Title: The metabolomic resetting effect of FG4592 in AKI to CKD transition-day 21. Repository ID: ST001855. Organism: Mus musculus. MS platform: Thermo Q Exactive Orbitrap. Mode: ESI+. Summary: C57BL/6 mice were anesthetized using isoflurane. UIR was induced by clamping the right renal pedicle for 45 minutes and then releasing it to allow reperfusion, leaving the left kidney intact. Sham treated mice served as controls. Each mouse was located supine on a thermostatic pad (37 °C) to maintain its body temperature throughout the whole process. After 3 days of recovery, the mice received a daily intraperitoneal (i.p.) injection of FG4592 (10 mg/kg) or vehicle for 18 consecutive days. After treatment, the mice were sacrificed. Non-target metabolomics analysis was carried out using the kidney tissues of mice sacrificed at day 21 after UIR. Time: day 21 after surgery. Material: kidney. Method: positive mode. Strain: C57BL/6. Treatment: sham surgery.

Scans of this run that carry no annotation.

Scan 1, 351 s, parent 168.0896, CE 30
{121.0844, 100};
{120.0810, 24};
{122.0878, 7};
{149.0233, 5};
{132.0526, 4};
{84.9602, 3};
{104.0579, 2};
{150.0645, 2};
{108.0525, 1};
{140.0707, 1};
{150.0269, 1};
{102.9706, 1}

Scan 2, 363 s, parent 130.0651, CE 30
{84.0449, 100};
{87.0045, 5};
{84.0813, 5};
{130.0646, 4};
{69.0705, 4};
{85.0482, 3};
{96.0097, 2};
{56.0503, 2};
{73.0655, 1};
{111.1170, 1};
{83.0609, 1}

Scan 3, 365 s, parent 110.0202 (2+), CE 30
{87.0045, 100};
{96.0097, 35};
{131.9743, 23};
{69.0705, 23};
{113.9639, 21};
{98.5124, 15};
{97.0099, 7};
{87.5059, 6};
{55.0550, 6};
{94.0122, 5};
{77.9991, 4};
{82.0657, 4};
{88.0045, 3};
{68.0501, 3}

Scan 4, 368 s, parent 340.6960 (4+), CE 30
{120.0809, 100};
{129.1023, 44};
{240.1335, 13};
{226.1183, 10};
{121.0841, 10};
{102.0553, 8};
{249.1232, 8};
{453.2447, 7};
{337.1497, 7};
{371.7261, 7};
{103.0546, 6};
{239.1499, 6};
{192.0321, 5};
{629.3610, 5}

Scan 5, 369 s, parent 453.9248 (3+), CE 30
{120.0810, 100};
{129.1024, 45};
{249.1242, 16};
{742.4456, 12};
{240.1346, 10};
{243.1453, 10};
{226.1183, 10};
{483.2541, 9};
{355.1982, 8};
{337.1507, 7};
{342.2130, 6};
{102.0550, 6};
{239.1504, 6};
{209.0917, 6}

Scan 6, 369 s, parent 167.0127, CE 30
{120.0810, 100};
{149.0233, 24};
{121.0843, 15};
{84.9602, 15};
{102.9706, 4};
{131.0492, 3};
{120.9809, 3};
{149.0600, 2};
{142.9668, 2};
{143.9966, 2};
{103.0546, 2};
{126.0549, 2};
{107.0498, 2};
{138.0551, 1}

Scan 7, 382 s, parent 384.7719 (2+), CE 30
{334.7274, 100};
{284.6835, 63};
{335.2282, 52};
{384.7724, 49};
{234.1775, 48};
{285.1848, 32};
{184.1334, 25};
{193.1389, 25};
{234.6804, 22};
{70.0660, 20};
{202.1082, 16};
{123.1174, 16};
{72.0818, 15};
{314.7115, 14}

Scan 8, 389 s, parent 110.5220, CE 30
{87.0045, 100};
{69.0705, 65};
{96.0097, 24};
{55.0550, 16};
{97.0099, 10};
{88.0045, 6};
{68.0501, 5};
{77.9992, 5};
{94.0123, 4};
{82.0657, 3};
{83.0610, 3};
{83.0861, 2};
{57.0707, 2};
{83.0498, 2}

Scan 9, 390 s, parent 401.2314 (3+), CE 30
{129.1024, 100};
{86.0968, 43};
{114.0553, 31};
{84.0814, 30};
{102.0554, 26};
{86.0606, 25};
{133.0607, 10};
{201.1230, 9};
{92.6753, 9};
{84.0449, 8};
{116.0709, 8};
{242.1863, 8};
{155.0815, 6};
{230.1496, 6}

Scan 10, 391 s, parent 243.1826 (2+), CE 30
{102.0917, 100};
{302.1960, 54};
{243.1834, 31};
{123.1170, 30};
{62.0608, 20};
{132.1025, 13};
{86.0973, 13};
{197.1292, 12};
{303.1992, 11};
{112.0511, 10};
{81.0708, 8};
{424.3071, 5};
{84.0452, 4};
{221.6719, 4}

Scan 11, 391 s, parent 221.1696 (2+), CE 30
{102.0917, 100};
{258.1700, 91};
{221.1697, 68};
{123.1170, 61};
{58.0659, 48};
{62.0608, 28};
{203.1027, 25};
{104.1073, 19};
{302.1960, 17};
{380.2791, 16};
{259.1732, 13};
{81.0704, 13};
{140.1433, 8};
{162.0761, 6}

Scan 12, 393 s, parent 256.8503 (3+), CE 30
{193.1387, 100};
{123.1170, 88};
{102.0917, 82};
{143.0941, 64};
{202.1074, 64};
{302.1963, 50};
{81.0705, 30};
{85.0653, 26};
{345.2385, 26};
{234.1777, 20};
{57.0707, 19};
{193.6405, 18};
{245.1492, 17};
{89.0602, 12}

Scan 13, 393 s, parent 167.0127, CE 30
{120.0810, 100};
{149.0234, 34};
{84.9602, 25};
{121.0843, 15};
{102.9706, 8};
{120.9810, 4};
{143.9969, 4};
{131.0490, 3};
{142.9668, 3};
{144.9662, 3};
{122.0603, 3};
{140.0708, 2};
{149.0598, 2};
{139.0862, 2}

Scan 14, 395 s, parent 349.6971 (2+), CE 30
{70.0658, 100};
{181.1154, 25};
{389.2176, 21};
{195.1132, 18};
{213.1230, 14};
{292.1650, 13};
{181.6169, 8};
{361.2247, 6};
{390.2215, 6};
{72.0815, 6};
{229.0973, 5};
{332.1137, 5};
{188.0709, 4};
{71.0693, 4}

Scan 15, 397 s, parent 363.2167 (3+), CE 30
{129.1024, 100};
{86.0969, 80};
{84.0814, 55};
{114.0552, 51};
{86.0606, 41};
{312.7145, 29};
{130.0863, 27};
{147.1127, 26};
{92.6732, 23};
{102.0555, 13};
{171.1250, 12};
{489.3419, 12};
{88.0397, 11};
{617.4340, 8}

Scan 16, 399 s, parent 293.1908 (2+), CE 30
{143.0942, 100};
{202.1075, 65};
{243.1465, 58};
{193.1388, 51};
{123.1170, 41};
{275.2015, 19};
{245.1494, 17};
{145.0496, 16};
{57.0707, 15};
{243.6477, 15};
{85.0654, 14};
{81.0705, 13};
{143.5958, 13};
{165.1074, 12}

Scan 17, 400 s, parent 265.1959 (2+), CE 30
{102.0917, 100};
{123.1171, 76};
{146.1176, 70};
{346.2227, 56};
{265.1955, 39};
{302.1964, 31};
{62.0608, 24};
{214.1431, 18};
{144.1019, 17};
{106.0864, 17};
{468.3344, 14};
{81.0707, 12};
{57.0709, 12};
{87.0450, 11}

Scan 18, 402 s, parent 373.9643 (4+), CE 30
{129.1024, 100};
{114.0552, 24};
{132.0654, 22};
{130.0864, 12};
{147.1127, 10};
{136.0756, 10};
{424.2181, 10};
{243.1324, 8};
{552.3119, 8};
{201.1241, 7};
{665.3982, 7};
{230.1503, 7};
{511.8215, 7};
{245.1473, 6}

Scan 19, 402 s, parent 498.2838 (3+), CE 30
{129.1024, 100};
{294.9933, 35};
{114.0553, 31};
{245.0770, 16};
{147.1128, 13};
{130.0650, 12};
{894.5436, 12};
{201.1232, 12};
{188.0698, 11};
{424.2189, 10};
{552.3140, 9};
{130.0865, 8};
{242.1858, 8};
{310.1756, 8}

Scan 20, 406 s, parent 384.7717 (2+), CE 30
{102.0917, 100};
{585.3749, 19};
{123.1170, 17};
{384.7720, 10};
{202.1075, 9};
{62.0608, 7};
{586.3782, 6};
{284.1857, 6};
{234.1775, 5};
{81.0704, 5};
{103.0949, 5};
{128.1071, 4};
{302.1970, 2};
{84.0813, 2}

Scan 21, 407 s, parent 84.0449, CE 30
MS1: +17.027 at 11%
{84.0450, 100};
{56.0503, 22};
{55.0551, 1};
{57.0343, 1};
{53.0030, 1}

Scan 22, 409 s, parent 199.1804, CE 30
{154.0419, 100};
{69.0706, 3};
{111.1171, 2};
{128.9511, 2};
{118.0655, 1}

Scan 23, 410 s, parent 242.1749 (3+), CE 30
{123.1171, 100};
{102.0918, 94};
{156.0389, 55};
{171.1254, 54};
{258.1701, 48};
{58.0659, 48};
{202.1077, 44};
{154.0418, 42};
{193.1387, 36};
{302.1955, 32};
{202.0444, 31};
{81.0705, 28};
{140.1435, 25};
{155.0455, 21}

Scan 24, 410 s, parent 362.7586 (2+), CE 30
{102.0918, 100};
{202.1075, 33};
{123.1170, 31};
{541.3494, 22};
{362.7594, 20};
{58.0660, 19};
{341.2436, 13};
{140.1433, 12};
{81.0705, 10};
{62.0608, 10};
{542.3505, 8};
{84.0815, 8};
{212.1644, 6};
{284.1854, 5}

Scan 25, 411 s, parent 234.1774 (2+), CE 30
{193.1387, 100};
{211.9406, 42};
{202.1073, 41};
{102.0918, 29};
{193.6402, 25};
{193.9300, 21};
{88.0221, 13};
{188.1070, 13};
{62.0608, 12};
{324.2169, 7};
{216.1391, 7};
{104.1072, 7};
{123.1169, 6};
{193.0493, 6}

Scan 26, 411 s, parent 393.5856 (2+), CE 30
{136.0619, 100};
{439.1015, 15};
{396.0970, 11};
{341.1236, 7};
{149.0236, 7};
{137.0654, 6};
{421.0896, 6};
{150.0268, 6};
{70.0658, 5};
{243.0876, 5};
{151.0281, 3};
{440.1039, 3};
{359.1361, 3};
{86.0971, 2}

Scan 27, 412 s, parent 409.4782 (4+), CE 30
{120.0810, 100};
{129.1024, 30};
{249.1234, 16};
{130.0499, 16};
{147.0766, 14};
{226.1184, 13};
{277.1182, 11};
{121.0845, 9};
{243.1446, 9};
{199.1080, 9};
{337.1514, 8};
{240.1345, 8};
{209.0917, 7};
{295.6689, 7}

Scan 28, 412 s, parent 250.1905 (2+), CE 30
{102.0918, 100};
{137.0459, 78};
{116.1073, 70};
{123.1171, 64};
{316.2119, 55};
{250.1908, 49};
{302.1961, 33};
{231.0976, 32};
{62.0608, 21};
{81.0706, 17};
{232.1012, 17};
{76.0764, 14};
{317.2157, 10};
{438.3207, 10}

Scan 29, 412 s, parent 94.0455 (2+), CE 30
{71.0298, 100};
{91.0547, 50};
{80.0350, 48};
{53.0394, 19};
{82.5376, 17};
{105.0451, 13};
{67.0550, 13};
{59.5219, 11};
{68.5270, 9};
{71.5302, 8};
{92.0582, 6};
{78.0376, 6};
{80.5353, 6};
{72.0285, 6}

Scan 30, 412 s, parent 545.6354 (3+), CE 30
{120.0810, 100};
{129.1023, 35};
{249.1231, 26};
{130.0501, 19};
{147.0765, 18};
{433.2053, 18};
{226.1184, 18};
{1017.5695, 16};
{277.1186, 14};
{243.1470, 14};
{871.4954, 12};
{342.2143, 12};
{294.1445, 11};
{453.2451, 10}

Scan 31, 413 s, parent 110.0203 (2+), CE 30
{87.0045, 100};
{96.0098, 31};
{113.9640, 22};
{131.9744, 21};
{69.0706, 17};
{98.5124, 14};
{97.0100, 5};
{87.5060, 5};
{94.0123, 4};
{55.0551, 4};
{86.0069, 4};
{77.9992, 3};
{82.0657, 3};
{88.0046, 3}

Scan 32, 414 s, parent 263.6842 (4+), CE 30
{102.0917, 100};
{144.1020, 90};
{123.1170, 82};
{302.1962, 78};
{344.2070, 55};
{86.0970, 37};
{87.0445, 34};
{202.1072, 22};
{193.1386, 21};
{81.0704, 14};
{143.0942, 13};
{466.3154, 10};
{424.3058, 9};
{150.0584, 8}

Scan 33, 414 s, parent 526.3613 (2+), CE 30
{102.0918, 100};
{144.1020, 33};
{302.1965, 13};
{123.1171, 12};
{184.1698, 9};
{375.7678, 8};
{84.0812, 7};
{334.7285, 7};
{202.1080, 5};
{128.1073, 4};
{476.3155, 4};
{526.3622, 4};
{868.5497, 4};
{385.2706, 3}

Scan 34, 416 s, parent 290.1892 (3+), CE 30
{202.1074, 100};
{92.6753, 59};
{123.1172, 49};
{132.1023, 44};
{143.0943, 42};
{243.1161, 42};
{81.0704, 23};
{86.0970, 19};
{244.0069, 19};
{402.2126, 17};
{122.9247, 15};
{84.0813, 14};
{129.1020, 14};
{243.1475, 13}

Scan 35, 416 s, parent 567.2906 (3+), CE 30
{143.1181, 100};
{171.1129, 47};
{312.1552, 45};
{231.0979, 43};
{361.1559, 40};
{183.1127, 36};
{709.3497, 29};
{129.1024, 29};
{727.3629, 27};
{1087.5088, 23};
{226.1553, 21};
{544.2595, 17};
{330.1666, 15};
{1012.4815, 14}

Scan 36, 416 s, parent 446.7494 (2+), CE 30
{70.0658, 100};
{243.6391, 60};
{389.2185, 49};
{195.1131, 32};
{244.1407, 26};
{213.1241, 21};
{86.0971, 15};
{181.1154, 12};
{229.6412, 12};
{292.1661, 12};
{91.0580, 7};
{390.2202, 6};
{129.1024, 6};
{92.6743, 6}

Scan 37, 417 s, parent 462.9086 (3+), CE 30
{129.1023, 100};
{226.1551, 28};
{114.0555, 24};
{600.3697, 18};
{339.2383, 16};
{262.1388, 13};
{226.1196, 7};
{300.6888, 6};
{674.2627, 6};
{130.1059, 5};
{321.2297, 5};
{569.2169, 5};
{456.1728, 5};
{656.2455, 5}

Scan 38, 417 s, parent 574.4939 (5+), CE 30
{585.2513, 100};
{226.1184, 52};
{213.0872, 47};
{586.2552, 36};
{244.1295, 32};
{240.1344, 31};
{215.1395, 29};
{716.2892, 27};
{209.0912, 26};
{344.1269, 26};
{201.0874, 20};
{241.0822, 18};
{787.3302, 17};
{259.0919, 16}

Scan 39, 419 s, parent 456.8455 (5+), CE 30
{226.1185, 100};
{213.0874, 92};
{240.1336, 72};
{215.1398, 40};
{561.3575, 34};
{993.6188, 33};
{244.1300, 33};
{1163.1945, 32};
{585.2530, 32};
{275.2094, 31};
{185.0930, 28};
{905.4896, 28};
{561.8552, 28};
{1058.5353, 28}

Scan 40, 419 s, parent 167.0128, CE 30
{120.0811, 100};
{149.0234, 33};
{84.9603, 30};
{121.0844, 16};
{102.9707, 8};
{120.9811, 5};
{142.9671, 4};
{143.9970, 4};
{131.0494, 3};
{125.0712, 3};
{125.9641, 3};
{149.0600, 3};
{140.0707, 3};
{107.0859, 2}

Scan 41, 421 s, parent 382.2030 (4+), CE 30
{120.0810, 100};
{251.1025, 39};
{129.1024, 33};
{136.0758, 22};
{166.0862, 21};
{206.0449, 13};
{216.1346, 11};
{121.0845, 9};
{252.1061, 6};
{768.4227, 5};
{130.1061, 3};
{655.3400, 3};
{656.3476, 3};
{169.0976, 3}

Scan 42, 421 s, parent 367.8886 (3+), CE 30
{129.1024, 100};
{86.0970, 61};
{114.0553, 56};
{86.0606, 52};
{84.0814, 39};
{144.1021, 34};
{102.0553, 24};
{161.1286, 24};
{201.1241, 20};
{274.2141, 17};
{503.3551, 17};
{245.0772, 15};
{631.4492, 15};
{92.6735, 14}

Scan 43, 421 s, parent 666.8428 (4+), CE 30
{227.0662, 100};
{316.1143, 100};
{245.0763, 34};
{187.0713, 31};
{387.1491, 30};
{288.1193, 29};
{258.1093, 24};
{189.0872, 22};
{217.0819, 22};
{286.1034, 21};
{215.1026, 19};
{317.1169, 16};
{909.5013, 16};
{895.5096, 15}

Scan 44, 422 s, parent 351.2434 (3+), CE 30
{102.0918, 100};
{193.1389, 48};
{202.1078, 43};
{123.1171, 40};
{302.1948, 16};
{84.0813, 14};
{585.3741, 13};
{81.0704, 12};
{284.1876, 12};
{234.1773, 11};
{74.0971, 11};
{166.0864, 10};
{334.7272, 9};
{335.2294, 9}

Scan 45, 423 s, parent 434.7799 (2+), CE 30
{102.0918, 100};
{123.1171, 53};
{334.7273, 51};
{202.1074, 36};
{485.2871, 28};
{335.2291, 22};
{284.1859, 18};
{234.1777, 17};
{81.0703, 10};
{269.0813, 9};
{62.0608, 8};
{84.0811, 8};
{92.6743, 8};
{486.2895, 7}

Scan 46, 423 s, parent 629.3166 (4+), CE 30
{352.1980, 100};
{249.1235, 57};
{277.1176, 41};
{618.3243, 37};
{243.1458, 36};
{226.1186, 29};
{342.2148, 29};
{209.0920, 24};
{355.1967, 23};
{353.2020, 14};
{255.1460, 13};
{471.2554, 12};
{453.2472, 12};
{483.2501, 11}

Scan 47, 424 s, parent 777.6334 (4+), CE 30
{316.1140, 100};
{227.0663, 75};
{387.1507, 43};
{288.1193, 28};
{244.0928, 22};
{245.0764, 21};
{317.1173, 16};
{258.1086, 14};
{217.0818, 12};
{286.1042, 11};
{215.1028, 9};
{502.1779, 9};
{388.1531, 7};
{228.0696, 7}

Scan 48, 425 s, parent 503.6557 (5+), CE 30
{352.1982, 100};
{249.1236, 50};
{618.3259, 49};
{481.8180, 39};
{243.1460, 38};
{277.1189, 22};
{255.1463, 22};
{299.0622, 18};
{342.2134, 17};
{619.3275, 16};
{383.1133, 15};
{240.1344, 15};
{353.2013, 14};
{519.2588, 13}

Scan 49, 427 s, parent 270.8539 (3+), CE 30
{123.1171, 100};
{102.0918, 94};
{144.1020, 87};
{193.1387, 50};
{214.1438, 48};
{202.1073, 47};
{87.0446, 37};
{302.1967, 30};
{81.0704, 30};
{344.2067, 27};
{89.0604, 17};
{215.1072, 15};
{62.0608, 14};
{345.2415, 13}

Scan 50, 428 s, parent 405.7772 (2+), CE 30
{144.1021, 100};
{102.0918, 98};
{123.1171, 38};
{202.1075, 26};
{87.0444, 22};
{627.3842, 19};
{585.3781, 17};
{284.1851, 13};
{70.0659, 13};
{81.0704, 13};
{86.0971, 6};
{385.2714, 5};
{586.3842, 5};
{405.7807, 5}

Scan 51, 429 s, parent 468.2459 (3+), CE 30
{331.1612, 100};
{226.1189, 66};
{129.1024, 61};
{314.1340, 41};
{574.2841, 26};
{226.1537, 24};
{120.0811, 23};
{617.2877, 23};
{502.2674, 22};
{102.0553, 20};
{716.3620, 17};
{332.1655, 15};
{341.1832, 15};
{277.1186, 14}

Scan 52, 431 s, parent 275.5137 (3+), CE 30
{139.1118, 100};
{126.1280, 43};
{121.1015, 29};
{202.1072, 23};
{123.1169, 19};
{171.1256, 16};
{81.0708, 11};
{258.1704, 6};
{211.9426, 6};
{145.0500, 6};
{58.0661, 5};
{95.0864, 5};
{229.9274, 5};
{102.0918, 5}

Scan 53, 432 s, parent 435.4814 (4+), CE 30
{120.0810, 100};
{186.1236, 41};
{129.1024, 40};
{149.0235, 31};
{169.0971, 31};
{136.0758, 29};
{251.1034, 28};
{166.0865, 27};
{471.2691, 27};
{216.1343, 23};
{214.1185, 21};
{155.0814, 18};
{141.1021, 18};
{127.0864, 17}

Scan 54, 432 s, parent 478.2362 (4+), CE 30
{381.1187, 100};
{399.1290, 95};
{585.2530, 85};
{380.1297, 84};
{624.3313, 78};
{215.1382, 73};
{226.1175, 45};
{586.2569, 42};
{461.0864, 37};
{213.0864, 35};
{201.0868, 34};
{362.2401, 33};
{234.1443, 32};
{173.0923, 32}

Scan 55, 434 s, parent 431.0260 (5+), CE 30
{213.0874, 100};
{865.5306, 73};
{240.1346, 61};
{226.1188, 51};
{209.0929, 50};
{456.2136, 45};
{215.1394, 43};
{260.1974, 42};
{1865.3512, 39};
{344.1293, 38};
{993.6097, 34};
{185.0920, 32};
{618.4944, 32};
{1005.5720, 31}

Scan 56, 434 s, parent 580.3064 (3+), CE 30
{129.1022, 100};
{214.1187, 85};
{186.1237, 77};
{197.0917, 54};
{169.0970, 53};
{820.4165, 53};
{136.0756, 49};
{692.3221, 45};
{216.1345, 24};
{251.1028, 21};
{1148.6281, 20};
{934.5167, 18};
{714.8803, 18};
{656.3405, 17}

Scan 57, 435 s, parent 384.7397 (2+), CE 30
{72.0815, 100};
{86.0969, 31};
{70.0658, 25};
{90.0557, 23};
{102.0921, 18};
{669.4052, 16};
{123.1178, 14};
{157.0976, 14};
{202.1077, 7};
{129.1030, 7};
{193.1386, 6};
{566.3464, 6};
{612.3834, 6};
{276.6854, 6}

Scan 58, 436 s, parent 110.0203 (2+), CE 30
{87.0046, 100};
{113.9640, 21};
{96.0098, 21};
{131.9743, 21};
{69.0706, 16};
{98.5124, 15};
{97.0100, 6};
{87.5059, 5};
{55.0551, 4};
{94.0123, 4};
{77.9992, 3};
{82.0657, 3};
{86.0069, 3};
{88.0046, 2}

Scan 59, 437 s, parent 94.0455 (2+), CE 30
{71.0298, 100};
{80.0350, 50};
{91.0547, 41};
{82.5377, 21};
{53.0395, 17};
{71.5303, 14};
{105.0451, 13};
{68.5270, 10};
{67.0550, 9};
{80.5356, 8};
{59.5219, 8};
{78.0376, 6};
{92.0581, 5};
{91.5428, 5}

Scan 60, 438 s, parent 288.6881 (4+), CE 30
{202.1075, 100};
{123.1170, 79};
{193.1385, 65};
{102.0917, 44};
{143.0940, 35};
{81.0705, 32};
{243.1466, 23};
{145.0496, 22};
{302.1973, 18};
{184.0320, 15};
{193.6409, 14};
{92.6717, 13};
{203.1096, 12};
{92.6777, 7}

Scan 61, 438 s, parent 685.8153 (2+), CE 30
{202.1074, 100};
{110.0716, 43};
{136.0758, 39};
{333.1669, 32};
{284.1853, 31};
{148.0602, 28};
{237.1349, 26};
{485.2867, 23};
{561.3145, 23};
{263.0873, 21};
{102.0550, 18};
{209.1393, 17};
{351.1778, 15};
{245.0763, 14}

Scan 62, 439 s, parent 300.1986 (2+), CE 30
{143.0941, 100};
{193.1387, 50};
{250.1543, 37};
{123.1170, 33};
{216.1231, 32};
{202.1075, 24};
{245.1495, 20};
{57.0707, 15};
{85.0653, 15};
{159.0652, 13};
{165.1073, 13};
{143.5957, 12};
{184.1335, 11};
{459.2697, 11}

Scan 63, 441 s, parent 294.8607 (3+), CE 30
{143.0942, 100};
{202.1075, 98};
{123.1171, 90};
{250.1541, 60};
{302.1962, 47};
{216.1230, 41};
{184.1333, 25};
{81.0705, 25};
{85.0653, 23};
{190.1249, 20};
{250.6558, 17};
{162.0761, 17};
{245.1500, 16};
{143.5956, 14}

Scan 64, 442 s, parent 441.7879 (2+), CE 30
{216.1232, 100};
{284.6834, 61};
{123.1171, 51};
{334.7278, 49};
{202.1074, 32};
{184.1337, 29};
{234.1774, 27};
{184.1695, 24};
{285.1845, 23};
{585.3781, 19};
{391.7435, 18};
{284.1864, 17};
{335.2284, 16};
{159.0652, 15}

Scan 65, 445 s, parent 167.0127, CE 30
{120.0810, 100};
{149.0233, 33};
{84.9602, 32};
{121.0843, 16};
{102.9705, 9};
{120.9809, 5};
{142.9668, 4};
{143.9968, 4};
{131.0495, 4};
{126.0551, 3};
{124.0507, 3};
{121.0653, 3};
{144.9659, 3};
{149.0713, 2}

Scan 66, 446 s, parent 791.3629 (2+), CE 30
{136.0757, 100};
{237.1344, 64};
{331.1507, 62};
{448.2298, 54};
{333.1667, 52};
{263.0872, 52};
{391.1972, 51};
{351.1768, 50};
{193.0974, 50};
{772.4094, 49};
{561.3149, 45};
{148.0604, 42};
{562.2632, 39};
{209.1397, 35}

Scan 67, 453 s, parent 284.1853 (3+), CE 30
{202.1075, 100};
{123.1171, 77};
{143.0941, 54};
{243.1467, 51};
{81.0705, 30};
{145.0497, 23};
{284.1868, 15};
{203.1102, 13};
{184.1336, 11};
{143.5954, 11};
{190.1248, 10};
{162.0760, 9};
{243.6484, 9};
{324.2171, 8}

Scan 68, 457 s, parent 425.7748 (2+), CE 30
{284.6836, 100};
{123.1170, 56};
{202.1075, 55};
{384.7363, 52};
{425.7751, 39};
{184.1337, 31};
{285.1845, 30};
{385.2369, 24};
{81.0704, 15};
{84.0813, 15};
{143.0942, 14};
{264.6687, 13};
{485.2855, 12};
{284.1861, 12}

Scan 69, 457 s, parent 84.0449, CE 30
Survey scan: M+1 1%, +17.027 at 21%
{84.0449, 100};
{56.0503, 20};
{55.0550, 1};
{57.0342, 1}

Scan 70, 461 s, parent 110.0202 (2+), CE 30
{87.0045, 100};
{96.0097, 23};
{113.9640, 21};
{131.9744, 18};
{98.5124, 15};
{69.0706, 13};
{87.5059, 5};
{94.0124, 4};
{97.0100, 4};
{55.0550, 4};
{77.9993, 3};
{88.0046, 3};
{86.0069, 2};
{82.0657, 2}

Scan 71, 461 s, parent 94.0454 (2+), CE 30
{71.0297, 100};
{80.0349, 52};
{91.0547, 43};
{82.5376, 20};
{53.0395, 19};
{71.5302, 13};
{105.0450, 12};
{67.0549, 11};
{59.5219, 9};
{68.5270, 9};
{80.5355, 7};
{92.0579, 7};
{81.0337, 6};
{118.0351, 5}

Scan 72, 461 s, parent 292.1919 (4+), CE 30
{123.1170, 100};
{202.1075, 95};
{143.0941, 66};
{193.1384, 48};
{81.0705, 46};
{216.1235, 38};
{102.0918, 32};
{250.1542, 26};
{302.1966, 26};
{275.2002, 26};
{114.5654, 19};
{184.1333, 19};
{245.1500, 18};
{145.0495, 15}

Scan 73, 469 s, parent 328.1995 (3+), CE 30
{202.1075, 100};
{143.0942, 87};
{123.1170, 68};
{216.1231, 31};
{190.1248, 26};
{81.0703, 21};
{245.1494, 20};
{143.5958, 15};
{416.2285, 14};
{184.1335, 14};
{250.1554, 13};
{114.5653, 12};
{190.4591, 12};
{84.0816, 11}

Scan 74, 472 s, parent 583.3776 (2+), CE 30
{102.0917, 100};
{216.1228, 50};
{123.1171, 35};
{84.0813, 27};
{202.1072, 21};
{284.1852, 15};
{334.7270, 14};
{285.1808, 13};
{476.3196, 12};
{86.0969, 10};
{485.2847, 10};
{92.6768, 5};
{129.1027, 5};
{385.2718, 5}

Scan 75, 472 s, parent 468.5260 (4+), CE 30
{328.1941, 100};
{328.6965, 58};
{498.2628, 57};
{129.1025, 49};
{550.3388, 46};
{484.2698, 32};
{649.4022, 28};
{484.7692, 17};
{498.7650, 12};
{556.3183, 12};
{547.8014, 11};
{183.1481, 11};
{612.3513, 10};
{451.2646, 10}

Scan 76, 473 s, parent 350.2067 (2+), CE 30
{143.0941, 100};
{250.1543, 72};
{202.1074, 50};
{123.1170, 47};
{216.1230, 46};
{184.1330, 23};
{159.0653, 20};
{250.6559, 16};
{143.5956, 14};
{81.0703, 11};
{324.2168, 11};
{156.1019, 10};
{459.2719, 7};
{245.1491, 7}

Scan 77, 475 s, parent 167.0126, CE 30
{120.0810, 100};
{84.9602, 28};
{149.0234, 26};
{121.0844, 17};
{102.9707, 8};
{142.9672, 4};
{120.9810, 4};
{143.9969, 4};
{131.0491, 3};
{126.0550, 3};
{125.9645, 2};
{107.0495, 2};
{122.0602, 2};
{144.9662, 2}

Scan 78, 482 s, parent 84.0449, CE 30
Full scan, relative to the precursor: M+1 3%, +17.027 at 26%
{84.0450, 100};
{56.0503, 20};
{55.0551, 1};
{57.0343, 1}

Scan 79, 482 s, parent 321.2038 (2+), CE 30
{144.1020, 100};
{214.1435, 94};
{87.0444, 66};
{202.1076, 55};
{123.1173, 54};
{216.1237, 38};
{214.6449, 19};
{299.0624, 13};
{159.0658, 12};
{462.0024, 11};
{213.2088, 10};
{359.7130, 9};
{81.0704, 9};
{178.2336, 9}

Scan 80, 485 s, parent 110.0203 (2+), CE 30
{87.0045, 100};
{96.0098, 34};
{113.9640, 23};
{131.9743, 21};
{98.5124, 15};
{69.0706, 14};
{87.5062, 6};
{94.0123, 4};
{97.0100, 4};
{77.9992, 4};
{55.0551, 3};
{86.0069, 3};
{96.5111, 3};
{82.0657, 2}

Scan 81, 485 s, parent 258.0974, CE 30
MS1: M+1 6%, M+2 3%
{258.0977, 100};
{106.0653, 4};
{240.0877, 2};
{140.0685, 1}

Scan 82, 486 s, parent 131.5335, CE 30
{86.0970, 100};
{87.0045, 12};
{97.0100, 6};
{88.0047, 5};
{85.0483, 5};
{69.0706, 3};
{96.0098, 2};
{113.9639, 2};
{84.0450, 2};
{98.0077, 2};
{90.0555, 2};
{72.9377, 1};
{89.0024, 1};
{86.0607, 1}

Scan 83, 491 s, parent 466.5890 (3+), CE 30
{120.0810, 100};
{201.0871, 22};
{101.0713, 19};
{438.7763, 15};
{143.1178, 13};
{171.1128, 10};
{102.0554, 9};
{323.1461, 8};
{439.2769, 8};
{503.2971, 7};
{110.0715, 6};
{200.1038, 6};
{121.0846, 6};
{129.0660, 5}

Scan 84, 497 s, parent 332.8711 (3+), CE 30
{216.1230, 100};
{202.1075, 80};
{123.1170, 76};
{250.1543, 48};
{143.0941, 32};
{159.0653, 28};
{81.0704, 22};
{416.2275, 18};
{184.1331, 16};
{459.2703, 13};
{250.6557, 13};
{145.0494, 11};
{99.0444, 10};
{115.0392, 9}

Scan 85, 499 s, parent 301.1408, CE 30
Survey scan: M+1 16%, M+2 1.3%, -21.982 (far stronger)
{301.1418, 100};
{245.0781, 8};
{202.1077, 7};
{102.0916, 6};
{241.1257, 6};
{168.1746, 4};
{70.0659, 4}

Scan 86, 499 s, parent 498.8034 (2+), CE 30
{216.1230, 100};
{453.3439, 44};
{284.6832, 42};
{123.1171, 40};
{202.1072, 26};
{435.3319, 26};
{391.7433, 19};
{284.1856, 16};
{285.1840, 15};
{454.3458, 15};
{485.2849, 13};
{291.1938, 12};
{184.1331, 12};
{81.0704, 12}

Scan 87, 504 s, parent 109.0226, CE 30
{87.0045, 100};
{96.0097, 24};
{86.0069, 9};
{94.0123, 5};
{77.9992, 3};
{67.0549, 3};
{95.0121, 2};
{82.0656, 2};
{72.9376, 2};
{80.0500, 1};
{64.9865, 1};
{81.0704, 1};
{81.0340, 1}

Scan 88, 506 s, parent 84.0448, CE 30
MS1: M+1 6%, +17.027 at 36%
{84.0449, 100};
{56.0503, 20};
{55.0550, 1};
{57.0343, 1}

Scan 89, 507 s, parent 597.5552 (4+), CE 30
{221.1284, 100};
{331.1608, 25};
{226.1189, 23};
{226.1544, 20};
{851.3897, 14};
{176.1071, 12};
{852.3945, 10};
{249.1234, 10};
{244.1297, 10};
{277.1189, 9};
{171.1126, 9};
{376.1871, 9};
{276.1701, 9};
{314.1343, 9}

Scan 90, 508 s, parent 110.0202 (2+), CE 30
{87.0045, 100};
{96.0097, 32};
{113.9639, 23};
{131.9743, 19};
{98.5124, 13};
{69.0706, 12};
{87.5062, 5};
{94.0123, 5};
{97.0099, 4};
{55.0550, 3};
{86.0068, 3};
{77.9990, 2};
{82.0657, 2};
{96.5111, 2}

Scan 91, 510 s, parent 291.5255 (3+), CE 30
{102.0917, 100};
{123.1170, 99};
{206.1174, 64};
{302.1954, 52};
{202.1073, 46};
{149.0597, 46};
{81.0703, 34};
{245.1507, 32};
{184.1335, 27};
{193.1386, 26};
{137.0458, 25};
{284.1850, 15};
{140.1431, 14};
{105.0336, 13}
